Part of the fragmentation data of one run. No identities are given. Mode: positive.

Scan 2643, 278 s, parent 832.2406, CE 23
idx,mz,abundance %
1,135.8687,8
2,202.0888,13
3,221.0850,15
4,239.0952,8
5,281.0514,18
6,299.0624,30
7,355.0706,100
8,359.0303,12
9,373.0800,9
10,415.0368,11
11,421.0363,8
12,429.0898,9
13,503.1079,21
14,716.4598,9

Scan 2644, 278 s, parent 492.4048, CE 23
idx,mz,abundance %
1,184.0735,100
2,220.0004,37
3,485.5212,37

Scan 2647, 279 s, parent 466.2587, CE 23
idx,mz,abundance %
1,191.1470,72
2,202.0656,100
3,336.6717,65
4,391.4127,81
5,405.1595,62
6,449.4474,66

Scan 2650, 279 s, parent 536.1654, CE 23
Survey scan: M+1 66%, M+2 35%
idx,mz,abundance %
1,72.9625,19
2,94.8895,24
3,126.0688,23
4,126.1429,19
5,196.1557,21
6,204.1263,23
7,209.1875,20
8,281.0505,29
9,299.0618,100
10,415.0356,36
11,503.1076,26
12,518.3292,19

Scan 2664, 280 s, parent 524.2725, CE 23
idx,mz,abundance %
1,104.1069,4
2,167.9804,3
3,184.0732,84
4,185.0768,12
5,186.0781,8
6,263.2368,3
7,280.2637,3
8,463.2196,5
9,481.2316,3
10,506.3508,3
11,524.2722,100

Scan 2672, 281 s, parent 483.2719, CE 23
idx,mz,abundance %
1,95.0025,45
2,103.9801,46
3,280.2332,43
4,367.2350,49
5,392.3549,44
6,411.8037,59
7,416.9606,45
8,419.8952,62
9,467.3596,100

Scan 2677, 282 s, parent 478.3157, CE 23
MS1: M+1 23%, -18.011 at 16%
idx,mz,abundance %
1,63.9502,73
2,77.9565,67
3,190.8080,73
4,312.7199,78
5,363.7773,73
6,403.7405,100

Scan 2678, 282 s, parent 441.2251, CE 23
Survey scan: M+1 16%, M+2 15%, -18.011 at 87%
idx,mz,abundance %
1,78.9673,3
2,116.9379,2
3,210.2094,2
4,226.1225,2
5,245.8951,2
6,365.4152,2
7,387.8891,2
8,441.2244,100

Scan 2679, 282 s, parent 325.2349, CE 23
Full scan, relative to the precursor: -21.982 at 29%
idx,mz,abundance %
1,76.0908,6
2,173.0267,5
3,275.3027,5
4,325.2351,100

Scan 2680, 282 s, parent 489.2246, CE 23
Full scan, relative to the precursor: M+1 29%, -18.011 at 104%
idx,mz,abundance %
1,92.8625,3
2,129.9605,3
3,130.1134,3
4,211.0279,3
5,217.2597,3
6,450.4398,3
7,453.2964,4
8,489.2252,100

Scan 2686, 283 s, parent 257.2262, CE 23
idx,mz,abundance %
1,175.1479,1
2,201.1639,3
3,257.2267,100

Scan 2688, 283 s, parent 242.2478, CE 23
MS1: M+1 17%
idx,mz,abundance %
1,242.2475,100

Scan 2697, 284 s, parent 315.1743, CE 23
idx,mz,abundance %
1,103.9224,76
2,115.0357,77
3,154.0420,78
4,304.9670,100

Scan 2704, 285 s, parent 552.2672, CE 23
idx,mz,abundance %
1,81.8711,4
2,159.8701,4
3,164.0083,16
4,184.0734,17
5,201.0937,4
6,214.2051,4
7,321.8139,4
8,331.9277,4
9,381.2039,4
10,441.2375,5
11,447.8295,4
12,506.2625,13
13,509.2657,21
14,552.2641,100

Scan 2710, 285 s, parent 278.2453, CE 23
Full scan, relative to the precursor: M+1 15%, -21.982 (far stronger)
idx,mz,abundance %
1,61.9228,13
2,65.0542,13
3,66.0024,12
4,278.2454,100

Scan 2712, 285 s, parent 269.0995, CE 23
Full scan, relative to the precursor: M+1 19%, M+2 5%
idx,mz,abundance %
1,269.0993,100
2,269.1904,1
3,269.2267,1
4,269.2474,1

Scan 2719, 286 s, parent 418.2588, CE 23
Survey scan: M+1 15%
idx,mz,abundance %
1,53.0551,88
2,79.9299,82
3,105.9422,86
4,108.8715,84
5,156.9376,92
6,281.7720,85
7,292.0014,100
8,293.1809,74
9,321.7346,78
10,386.3171,76
11,397.3757,82
12,398.8585,81

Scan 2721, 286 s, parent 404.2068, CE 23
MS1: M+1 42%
idx,mz,abundance %
1,50.7526,78
2,95.3827,98
3,110.3243,99
4,114.8928,79
5,121.7393,76
6,151.3049,77
7,152.6662,89
8,195.3185,95
9,226.4732,85
10,301.7606,100
11,398.2957,84

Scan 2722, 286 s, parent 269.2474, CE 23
idx,mz,abundance %
1,269.0993,100
2,269.1900,1
3,269.2260,1
4,269.2469,1

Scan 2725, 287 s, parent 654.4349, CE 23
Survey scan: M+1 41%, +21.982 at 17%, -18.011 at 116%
idx,mz,abundance %
1,184.0732,100
2,287.9972,4
3,541.0689,4
4,608.2241,8
5,654.4311,44

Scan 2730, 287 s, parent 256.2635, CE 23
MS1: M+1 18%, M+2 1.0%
idx,mz,abundance %
1,256.2633,100

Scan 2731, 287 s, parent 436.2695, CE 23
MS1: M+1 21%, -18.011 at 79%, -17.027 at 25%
idx,mz,abundance %
1,70.0972,83
2,90.0747,79
3,154.8758,100
4,208.1447,70
5,214.7935,80
6,390.4381,77
7,420.0346,95

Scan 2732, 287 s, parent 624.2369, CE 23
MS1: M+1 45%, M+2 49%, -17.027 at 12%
idx,mz,abundance %
1,184.0732,100
2,221.0833,9
3,239.0957,10
4,295.1031,11
5,333.1823,9
6,577.2679,10

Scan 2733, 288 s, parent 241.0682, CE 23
idx,mz,abundance %
1,58.0381,97
2,131.8234,100

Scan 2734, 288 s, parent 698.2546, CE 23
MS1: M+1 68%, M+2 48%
idx,mz,abundance %
1,80.9478,25
2,118.9429,18
3,134.0098,16
4,184.0732,100
5,239.0953,32
6,295.1031,39
7,369.1218,54
8,664.4576,20

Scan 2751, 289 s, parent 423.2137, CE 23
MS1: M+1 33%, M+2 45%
idx,mz,abundance %
1,58.9483,3
2,72.1006,3
3,90.9356,3
4,219.1451,3
5,224.1528,3
6,277.7323,4
7,423.2141,100

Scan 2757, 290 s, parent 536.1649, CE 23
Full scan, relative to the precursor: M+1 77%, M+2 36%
idx,mz,abundance %
1,184.0731,100
2,281.0502,33
3,299.0617,82
4,310.2135,19
5,363.7120,19
6,405.2267,18
7,503.1082,32

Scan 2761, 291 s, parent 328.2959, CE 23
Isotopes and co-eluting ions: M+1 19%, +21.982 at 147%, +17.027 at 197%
idx,mz,abundance %
1,67.9147,83
2,148.0468,84
3,165.9569,100
4,222.2708,83

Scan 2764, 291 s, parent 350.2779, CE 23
idx,mz,abundance %
1,54.0743,2
2,61.9542,3
3,129.0925,3
4,245.2901,3
5,282.9045,3
6,350.2779,100

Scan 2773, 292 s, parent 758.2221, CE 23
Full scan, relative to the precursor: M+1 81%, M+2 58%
idx,mz,abundance %
1,149.0449,10
2,184.0732,10
3,221.0846,20
4,225.0432,9
5,239.0953,19
6,281.0508,37
7,295.1035,9
8,299.0616,100
9,341.0184,15
10,355.0700,37
11,359.0286,38
12,415.0360,47
13,429.0886,73
14,503.1075,61

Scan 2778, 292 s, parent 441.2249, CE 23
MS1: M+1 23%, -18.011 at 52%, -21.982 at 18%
idx,mz,abundance %
1,122.9219,2
2,145.1012,2
3,168.1713,2
4,199.0068,2
5,227.9306,2
6,295.2904,2
7,383.9594,2
8,441.2244,100

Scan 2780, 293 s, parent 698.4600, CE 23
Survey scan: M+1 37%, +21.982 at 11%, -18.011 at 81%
idx,mz,abundance %
1,76.9492,10
2,184.0733,100
3,202.0654,17
4,221.0843,12
5,239.0948,15
6,290.6805,11
7,294.9457,11
8,295.1039,27
9,299.0617,13
10,307.1905,10
11,369.1224,21
12,537.3403,11
13,649.4301,11
14,664.4534,59

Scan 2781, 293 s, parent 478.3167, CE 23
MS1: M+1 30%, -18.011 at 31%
idx,mz,abundance %
1,173.1814,96
2,179.1951,87
3,180.8464,100

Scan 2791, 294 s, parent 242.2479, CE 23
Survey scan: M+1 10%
idx,mz,abundance %
1,51.9224,1
2,242.2478,100

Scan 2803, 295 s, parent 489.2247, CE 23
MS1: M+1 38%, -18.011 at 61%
idx,mz,abundance %
1,58.0184,3
2,187.1937,3
3,193.9670,3
4,220.9125,3
5,368.6826,4
6,463.3739,4
7,489.2253,100

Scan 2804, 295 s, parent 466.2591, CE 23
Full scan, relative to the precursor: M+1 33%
idx,mz,abundance %
1,115.8726,77
2,139.8265,63
3,150.0029,69
4,202.0656,100
5,221.2599,68
6,354.6714,69
7,358.1371,64
8,405.2224,89

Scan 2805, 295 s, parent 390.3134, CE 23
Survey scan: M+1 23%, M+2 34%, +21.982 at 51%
idx,mz,abundance %
1,60.9354,52
2,86.8777,45
3,140.1188,53
4,152.0128,57
5,200.8382,48
6,202.0657,78
7,202.0889,100

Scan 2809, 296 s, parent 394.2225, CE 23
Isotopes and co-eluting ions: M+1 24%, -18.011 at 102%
idx,mz,abundance %
1,51.0045,63
2,67.9391,60
3,252.1881,77
4,362.2676,100

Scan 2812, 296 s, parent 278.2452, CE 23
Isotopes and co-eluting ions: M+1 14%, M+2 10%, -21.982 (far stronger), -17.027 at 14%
idx,mz,abundance %
1,61.9623,8
2,124.8497,7
3,128.0258,7
4,193.9091,7
5,278.2449,100

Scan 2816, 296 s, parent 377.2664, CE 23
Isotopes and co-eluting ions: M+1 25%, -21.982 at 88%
idx,mz,abundance %
1,63.0429,1
2,93.1213,1
3,157.9104,1
4,164.8743,1
5,209.1169,3
6,239.0491,1
7,283.2014,1
8,377.2661,100

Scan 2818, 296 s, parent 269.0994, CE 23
idx,mz,abundance %
1,58.9733,2
2,144.8120,2
3,213.1640,3
4,261.2475,2
5,269.0993,100

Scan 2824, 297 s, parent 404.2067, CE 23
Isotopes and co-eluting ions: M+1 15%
idx,mz,abundance %
1,51.6378,96
2,60.2758,84
3,64.7678,85
4,79.4915,97
5,84.6963,80
6,119.1508,84
7,122.2380,100
8,154.3785,93
9,253.6002,87

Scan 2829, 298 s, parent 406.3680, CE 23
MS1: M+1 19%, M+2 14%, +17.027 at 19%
idx,mz,abundance %
1,76.0050,83
2,89.0860,100
3,142.0363,76
4,155.8485,77
5,328.3448,91

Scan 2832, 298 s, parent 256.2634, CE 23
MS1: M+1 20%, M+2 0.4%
idx,mz,abundance %
1,256.2632,100

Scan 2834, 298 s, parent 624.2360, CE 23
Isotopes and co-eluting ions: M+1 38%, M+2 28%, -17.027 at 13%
idx,mz,abundance %
1,85.9800,9
2,91.9812,9
3,96.9749,11
4,184.0732,100
5,185.0774,19
6,223.1689,9
7,351.0783,10
8,443.1379,10

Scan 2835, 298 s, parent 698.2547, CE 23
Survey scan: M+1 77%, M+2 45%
idx,mz,abundance %
1,97.0575,15
2,120.0867,14
3,127.9257,14
4,145.9505,15
5,184.0733,100
6,221.0856,14
7,239.0948,29
8,295.1027,30
9,299.0613,18
10,369.1223,36
11,406.2586,14
12,515.3710,58
13,639.3635,65
14,664.4532,26

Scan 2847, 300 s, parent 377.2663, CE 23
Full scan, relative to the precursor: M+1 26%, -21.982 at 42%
idx,mz,abundance %
1,53.0614,81
2,55.7981,90
3,84.4937,78
4,143.6536,80
5,194.5275,89
6,204.9991,100
7,210.5854,84

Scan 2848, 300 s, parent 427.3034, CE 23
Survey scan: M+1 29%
idx,mz,abundance %
1,75.0126,3
2,324.3260,21
3,327.0662,3
4,427.3031,100

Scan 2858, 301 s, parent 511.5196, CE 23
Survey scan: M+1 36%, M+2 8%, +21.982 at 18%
idx,mz,abundance %
1,63.9179,51
2,145.9181,54
3,202.0889,100
4,256.2638,76
5,335.6992,56

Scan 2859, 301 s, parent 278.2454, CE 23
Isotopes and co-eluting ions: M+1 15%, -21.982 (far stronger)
idx,mz,abundance %
1,136.9516,87
2,149.0233,100
3,225.9986,99
4,240.9302,86
5,250.0211,85

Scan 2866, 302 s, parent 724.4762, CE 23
idx,mz,abundance %
1,89.8880,12
2,101.9079,12
3,116.0540,12
4,184.0733,100
5,187.9382,14
6,302.7229,12
7,321.0256,11
8,357.1180,12
9,453.6874,13
10,551.9587,14
11,563.3593,19
12,690.4717,43

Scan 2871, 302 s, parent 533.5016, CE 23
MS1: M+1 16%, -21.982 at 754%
idx,mz,abundance %
1,56.9120,18
2,79.9566,18
3,251.9642,17
4,278.2461,20
5,392.3232,100

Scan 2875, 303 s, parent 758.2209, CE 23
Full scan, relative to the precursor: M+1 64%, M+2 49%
idx,mz,abundance %
1,102.1279,12
2,149.0453,13
3,184.0739,11
4,221.0851,11
5,225.0434,11
6,239.0946,23
7,281.0510,34
8,295.1043,11
9,299.0616,100
10,355.0699,41
11,359.0292,32
12,415.0365,39
13,429.0885,53
14,503.1070,59

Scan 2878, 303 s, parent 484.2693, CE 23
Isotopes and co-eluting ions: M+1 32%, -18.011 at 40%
idx,mz,abundance %
1,83.9665,20
2,89.0599,22
3,133.0863,38
4,171.8912,21
5,484.2738,100

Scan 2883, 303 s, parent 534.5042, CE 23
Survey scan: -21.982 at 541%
idx,mz,abundance %
1,94.1179,69
2,393.3294,100
3,403.7141,60
4,425.3412,71
5,458.9022,63
6,497.7240,61

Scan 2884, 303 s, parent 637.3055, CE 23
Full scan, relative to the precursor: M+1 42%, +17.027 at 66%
idx,mz,abundance %
1,184.0732,18
2,185.0768,3
3,525.1803,10
4,581.2424,100
5,637.3049,79

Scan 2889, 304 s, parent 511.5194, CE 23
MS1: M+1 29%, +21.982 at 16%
idx,mz,abundance %
1,87.9233,91
2,106.8599,80
3,114.0437,82
4,308.0121,88
5,341.6739,84
6,451.1148,100
7,503.3712,100

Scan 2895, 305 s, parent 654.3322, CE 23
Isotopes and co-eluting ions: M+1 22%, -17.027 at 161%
idx,mz,abundance %
1,72.9228,16
2,96.8709,15
3,107.8827,18
4,116.8667,15
5,136.8908,19
6,184.0729,100
7,278.7809,17
8,622.4054,37

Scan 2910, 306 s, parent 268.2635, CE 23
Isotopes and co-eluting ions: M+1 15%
idx,mz,abundance %
1,268.2635,100

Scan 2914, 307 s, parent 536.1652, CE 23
idx,mz,abundance %
1,80.8991,27
2,93.0319,24
3,104.1070,29
4,154.9485,26
5,184.0740,34
6,188.0170,27
7,281.0511,30
8,299.0620,100
9,369.2997,42
10,415.0379,43

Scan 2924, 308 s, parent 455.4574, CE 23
idx,mz,abundance %
1,220.0947,81
2,320.0164,100
3,424.3277,100

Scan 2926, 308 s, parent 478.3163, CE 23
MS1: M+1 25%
idx,mz,abundance %
1,51.9091,98
2,83.8991,100
3,112.0087,91
4,150.1240,84
5,152.0421,94
6,314.2815,89
7,356.2858,89

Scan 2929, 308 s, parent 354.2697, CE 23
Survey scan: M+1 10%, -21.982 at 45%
idx,mz,abundance %
1,73.0466,1
2,83.0855,1
3,97.1011,1
4,285.0099,1
5,316.0207,1
6,319.2989,2
7,336.3259,1
8,337.3104,1
9,354.2694,100

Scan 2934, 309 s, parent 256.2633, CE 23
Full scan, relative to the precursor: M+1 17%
idx,mz,abundance %
1,256.2633,100

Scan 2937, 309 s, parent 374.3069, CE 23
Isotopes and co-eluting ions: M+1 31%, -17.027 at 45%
idx,mz,abundance %
1,68.5532,84
2,73.9057,90
3,77.1047,78
4,80.4902,100
5,85.4503,86
6,91.8131,75
7,341.4768,88

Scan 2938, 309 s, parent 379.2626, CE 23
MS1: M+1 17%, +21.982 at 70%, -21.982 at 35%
idx,mz,abundance %
1,120.0931,1
2,131.0316,1
3,344.2671,1
4,369.1219,1
5,379.2623,100

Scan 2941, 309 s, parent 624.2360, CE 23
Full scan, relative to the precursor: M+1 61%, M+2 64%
idx,mz,abundance %
1,94.9858,22
2,99.9084,20
3,130.9248,27
4,134.0266,24
5,184.0735,100
6,295.1035,44
7,299.0636,22
8,326.2933,22
9,369.1219,31
10,385.7984,22
11,476.6911,22

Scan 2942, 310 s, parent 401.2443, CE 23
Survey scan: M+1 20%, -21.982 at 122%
idx,mz,abundance %
1,111.8968,1
2,127.9525,1
3,158.9507,1
4,159.9971,1
5,167.9478,1
6,239.2375,1
7,320.7527,1
8,401.2447,100

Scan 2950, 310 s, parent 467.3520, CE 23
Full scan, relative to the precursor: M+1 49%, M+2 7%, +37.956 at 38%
idx,mz,abundance %
1,63.9810,1
2,115.9065,1
3,124.9087,1
4,202.0889,1
5,330.8851,1
6,467.3517,100

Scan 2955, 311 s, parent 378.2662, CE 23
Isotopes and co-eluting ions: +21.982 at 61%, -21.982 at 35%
idx,mz,abundance %
1,56.9323,4
2,83.0756,3
3,103.8719,3
4,134.8295,3
5,303.8781,4
6,378.2664,100

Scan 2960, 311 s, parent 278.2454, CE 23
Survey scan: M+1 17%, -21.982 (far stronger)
idx,mz,abundance %
1,62.0304,4
2,202.0133,4
3,202.0657,7
4,278.2454,100

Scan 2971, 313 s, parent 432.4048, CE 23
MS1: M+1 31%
idx,mz,abundance %
1,76.0011,83
2,100.8909,76
3,125.9995,73
4,369.2345,100
5,404.2665,94

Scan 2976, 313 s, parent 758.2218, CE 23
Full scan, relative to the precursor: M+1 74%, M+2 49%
idx,mz,abundance %
1,167.0553,11
2,184.0739,11
3,203.0849,13
4,221.0848,14
5,239.0950,25
6,281.0511,28
7,295.1032,9
8,299.0616,100
9,341.0188,9
10,355.0700,42
11,359.0285,32
12,415.0364,41
13,429.0885,63
14,503.1073,55

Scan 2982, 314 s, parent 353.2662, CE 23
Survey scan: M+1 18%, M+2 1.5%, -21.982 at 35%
idx,mz,abundance %
1,353.2660,100

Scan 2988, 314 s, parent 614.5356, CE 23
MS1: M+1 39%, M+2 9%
idx,mz,abundance %
1,89.0598,64
2,133.0858,100
3,184.0733,77
4,239.9725,64
5,240.0207,57
6,330.7302,59
7,415.2551,60

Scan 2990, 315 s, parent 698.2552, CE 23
idx,mz,abundance %
1,135.8580,39
2,195.7852,40
3,221.0855,50
4,295.1034,95
5,369.1219,100
6,503.6139,41
7,508.9573,41
8,603.0259,49
9,628.7646,47

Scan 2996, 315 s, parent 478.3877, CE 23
idx,mz,abundance %
1,52.0076,2
2,81.0067,2
3,82.0023,2
4,151.0394,2
5,294.8810,3
6,324.1581,2
7,369.3694,3
8,372.8799,2
9,440.8350,3
10,448.4903,3
11,478.3856,100

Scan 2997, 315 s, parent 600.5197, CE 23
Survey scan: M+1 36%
idx,mz,abundance %
1,73.0282,77
2,76.0034,80
3,87.9759,69
4,93.1198,80
5,108.9786,76
6,184.0739,77
7,223.7785,72
8,263.8557,69
9,291.9703,70
10,299.2371,73
11,350.9556,73
12,374.0532,76
13,415.2533,100
14,415.3718,77

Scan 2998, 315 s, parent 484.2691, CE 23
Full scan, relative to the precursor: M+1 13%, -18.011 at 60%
idx,mz,abundance %
1,109.1421,12
2,133.1661,16
3,482.3554,13
4,484.2755,100

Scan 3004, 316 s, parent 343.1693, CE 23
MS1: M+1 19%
idx,mz,abundance %
1,50.0605,81
2,55.0458,71
3,63.0403,80
4,97.0663,72
5,178.2010,100
6,235.1771,77

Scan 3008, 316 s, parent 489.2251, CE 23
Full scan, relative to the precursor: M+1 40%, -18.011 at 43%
idx,mz,abundance %
1,56.0600,3
2,202.0656,4
3,206.8686,3
4,309.7368,3
5,400.9825,4
6,418.9941,4
7,421.7374,3
8,489.2250,100

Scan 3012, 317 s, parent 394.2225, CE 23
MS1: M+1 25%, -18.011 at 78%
idx,mz,abundance %
1,137.1100,98
2,151.9643,93
3,179.7953,100
4,243.1660,91

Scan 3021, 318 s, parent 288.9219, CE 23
idx,mz,abundance %
1,90.9766,58
2,197.7730,33
3,220.9341,75
4,232.0453,29
5,256.2635,100

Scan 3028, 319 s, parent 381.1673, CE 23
idx,mz,abundance %
1,75.9607,2
2,195.8653,2
3,203.8427,2
4,247.9313,2
5,381.1673,100

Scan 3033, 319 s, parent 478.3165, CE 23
idx,mz,abundance %
1,76.0176,95
2,320.2526,85
3,350.9091,86
4,452.0536,100
5,452.0970,88

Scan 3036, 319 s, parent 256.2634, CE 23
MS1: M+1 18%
idx,mz,abundance %
1,256.2631,100

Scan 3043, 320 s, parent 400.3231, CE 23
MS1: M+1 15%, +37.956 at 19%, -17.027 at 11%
idx,mz,abundance %
1,90.9077,65
2,116.1069,100
3,165.0865,83
4,200.0595,91
5,382.3628,85

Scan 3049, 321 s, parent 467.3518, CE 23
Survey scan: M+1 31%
idx,mz,abundance %
1,75.8950,1
2,100.0197,1
3,145.0971,1
4,211.1483,1
5,238.9953,1
6,294.3185,1
7,329.8014,1
8,405.2820,1
9,431.3274,1
10,434.0865,1
11,450.3943,1
12,467.3521,100

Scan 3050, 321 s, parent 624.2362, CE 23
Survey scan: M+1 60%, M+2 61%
idx,mz,abundance %
1,136.8967,37
2,184.0736,100
3,202.0888,74
4,225.0701,37
5,228.7556,35
6,295.1011,34
7,446.2664,39
8,482.5423,38

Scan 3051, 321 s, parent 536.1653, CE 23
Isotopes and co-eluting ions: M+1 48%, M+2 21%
idx,mz,abundance %
1,62.0940,21
2,133.9564,20
3,202.0888,38
4,281.0508,35
5,299.0611,100
6,415.0362,52
7,503.1074,35

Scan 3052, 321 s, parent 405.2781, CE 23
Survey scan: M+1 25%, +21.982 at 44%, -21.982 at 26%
idx,mz,abundance %
1,67.9591,4
2,106.9482,4
3,226.1142,5
4,290.1105,4
5,377.9263,4
6,389.8623,4
7,405.2782,100

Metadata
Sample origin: Homo sapiens
Acquired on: Thermo Orbitrap Exploris 240
Material: cultured fibroblast cells
Treatment: HCMV infection (TB40/E-GFP)
Strain: HFF-hTERT fibroblasts
Time: 48 hours post infection
Sample: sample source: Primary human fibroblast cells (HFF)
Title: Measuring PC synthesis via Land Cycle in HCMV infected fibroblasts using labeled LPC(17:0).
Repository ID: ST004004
